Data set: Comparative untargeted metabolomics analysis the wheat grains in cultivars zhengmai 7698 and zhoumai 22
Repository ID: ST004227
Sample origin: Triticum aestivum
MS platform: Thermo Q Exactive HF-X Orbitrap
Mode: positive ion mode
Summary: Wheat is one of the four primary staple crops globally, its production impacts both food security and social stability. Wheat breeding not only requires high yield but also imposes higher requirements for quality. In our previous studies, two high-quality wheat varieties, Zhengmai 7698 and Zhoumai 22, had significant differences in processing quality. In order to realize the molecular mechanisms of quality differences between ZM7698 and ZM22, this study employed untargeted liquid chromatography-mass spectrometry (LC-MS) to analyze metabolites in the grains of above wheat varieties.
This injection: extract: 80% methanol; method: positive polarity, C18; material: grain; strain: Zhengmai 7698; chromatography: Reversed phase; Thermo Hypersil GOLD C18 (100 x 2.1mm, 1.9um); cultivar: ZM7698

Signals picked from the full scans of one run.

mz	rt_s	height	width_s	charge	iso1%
531.324	553	7.1e6	5	2	72
575.412	553	7.1e6	13	-	-
869.975	553	4.8e6	5	2	89
542.819	553	4.5e6	5	-	-
302.346	553	4.0e6	3	-	-
626.274	553	1.7e7	8	-	-
670.427	554	1.9e7	7	-	-
221.635	554	1.2e7	8	-	-
302.306	554	5.5e6	3	-	-
299.198	554	5.1e6	5	-	-
411.286	554	4.6e6	5	2	78
374.266	554	3.7e6	2	-	-
1061.709	554	3.6e6	5	-	-
558.903	554	1.2e7	7	2	63
351.250	554	6.7e6	10	-	-
371.101	554	5.0e6	5	-	-
387.251	554	4.3e6	5	-	-
469.329	554	4.3e6	13	-	-
301.918	554	3.9e6	7	-	-
321.180	554	3.6e6	7	-	-
703.387	555	2.6e7	5	1	36
302.288	555	2.3e7	5	-	-
128.107	555	1.7e7	4	-	-
311.256	555	4.1e6	3	-	-
488.363	555	4.0e6	12	-	-
302.196	556	1.1e7	4	-	-
114.091	556	9.7e6	4	-	-
221.630	556	3.4e6	3	-	-
109.101	556	1.8e7	4	-	-
619.285	556	1.3e7	5	1	40
558.436	556	1.1e7	3	1	49
277.215	556	6.8e6	10	-	-
551.898	556	4.6e6	6	-	-
487.361	556	1.3e7	12	-	-
119.086	556	1.3e7	4	-	-
641.267	556	8.7e6	4	-	-
380.265	556	7.4e6	10	-	-
366.222	556	6.0e6	13	-	-
599.503	556	3.5e6	5	-	-
397.310	557	6.5e6	4	-	-
